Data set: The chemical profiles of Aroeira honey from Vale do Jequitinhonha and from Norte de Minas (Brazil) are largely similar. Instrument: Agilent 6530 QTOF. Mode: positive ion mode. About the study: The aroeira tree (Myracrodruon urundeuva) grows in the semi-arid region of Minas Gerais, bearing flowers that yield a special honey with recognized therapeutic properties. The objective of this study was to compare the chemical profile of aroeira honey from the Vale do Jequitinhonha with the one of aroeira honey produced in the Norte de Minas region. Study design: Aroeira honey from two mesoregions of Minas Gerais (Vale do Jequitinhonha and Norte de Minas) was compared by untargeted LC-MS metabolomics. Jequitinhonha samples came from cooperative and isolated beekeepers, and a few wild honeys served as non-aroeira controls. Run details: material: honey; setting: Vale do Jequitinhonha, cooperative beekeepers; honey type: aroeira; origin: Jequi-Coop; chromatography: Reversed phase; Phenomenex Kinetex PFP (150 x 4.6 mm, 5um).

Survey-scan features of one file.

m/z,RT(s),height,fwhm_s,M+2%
313.129,452,3.1e3,7,-
189.076,452,1.0e3,6,-
308.114,453,1.3e3,5,-
322.201,453,3.2e3,6,-
135.044,453,1.3e3,4,-
225.107,453,1.2e3,3,-
279.160,453,1.2e3,16,-
314.131,453,1.1e3,6,-
108.079,453,1.0e3,13,-
110.976,454,3.2e3,5,-
122.068,454,1.4e3,3,-
170.997,454,1.3e3,13,-
236.128,454,1.0e3,6,-
137.060,454,4.0e3,4,-
165.057,454,1.5e3,5,-
327.106,454,1.3e3,5,-
144.102,454,1.2e3,21,-
152.981,454,1.2e3,14,-
129.104,454,1.1e3,5,-
114.066,454,1.0e3,6,-
175.921,454,9.6e2,6,-
281.102,455,1.7e3,4,-
165.054,455,1.7e3,5,-
545.129,455,1.4e3,3,-
126.948,455,1.3e3,5,-
176.071,455,1.1e3,11,-
124.966,455,1.1e3,14,-
216.979,455,1.1e3,9,-
501.158,455,1.0e3,3,-
138.062,455,9.7e2,4,-
244.942,455,2.2e3,59,-
152.903,455,1.9e3,9,-
502.190,455,1.9e3,9,-
194.118,455,1.1e3,7,-
353.304,455,1.1e3,11,-
413.267,456,3.2e3,69,-
100.932,456,1.7e3,37,-
134.893,456,1.4e3,25,-
137.078,456,1.0e3,3,-
149.056,457,1.9e3,5,-
164.069,457,9.8e2,5,-
185.113,457,1.2e3,8,-
202.086,458,1.6e3,2,-
123.099,458,1.1e3,19,-
303.144,458,1.0e3,10,-
291.134,459,2.1e3,5,-
258.168,459,1.0e3,11,-
190.087,459,1.2e3,7,-
243.119,459,1.1e3,5,-
280.157,460,1.0e3,5,-
153.139,460,3.1e3,38,-
414.270,460,1.1e3,52,-
311.133,460,1.0e3,16,-
162.091,461,1.2e3,11,-
334.127,461,2.0e3,7,-
207.034,461,1.3e3,8,-
281.137,461,1.1e3,6,-
223.064,461,1.1e3,4,-
300.182,462,3.0e3,4,-
312.145,462,2.9e3,7,-
441.807,462,1.2e3,6,-
294.134,462,4.2e3,10,-
165.102,462,4.1e3,4,-
240.943,462,3.4e3,233,-
389.178,462,1.9e3,6,-
402.113,462,1.7e3,5,-
501.158,462,9.9e2,5,-
150.091,463,2.4e3,3,-
239.149,463,1.6e3,6,-
245.079,463,1.1e3,27,-
148.074,463,1.0e3,6,-
122.968,463,1.3e3,56,-
367.100,464,4.3e3,10,-
114.092,464,2.0e3,11,-
275.105,464,1.2e3,4,-
175.087,464,1.2e3,5,-
461.159,464,9.7e2,7,-
266.141,464,2.2e3,4,-
133.927,464,2.0e3,9,-
149.057,464,1.7e3,4,-
275.107,464,1.5e3,5,-
234.149,464,1.4e3,36,-
266.138,465,1.9e3,6,-
382.147,465,1.6e3,35,-
311.136,465,1.0e3,2,-
127.074,466,1.1e3,24,-
219.075,466,9.5e2,5,-
309.097,466,2.5e3,8,-
150.112,466,1.1e3,20,-
310.095,466,1.0e3,9,-
290.160,467,4.0e3,9,-
146.060,467,2.2e3,6,-
277.100,467,1.2e3,7,-
149.064,467,1.5e3,5,-
320.184,467,9.9e2,4,-
115.932,467,9.9e2,6,-
295.139,467,9.6e2,10,-
247.106,468,3.5e3,7,-
367.147,468,1.5e3,6,-
207.032,468,1.0e3,16,-
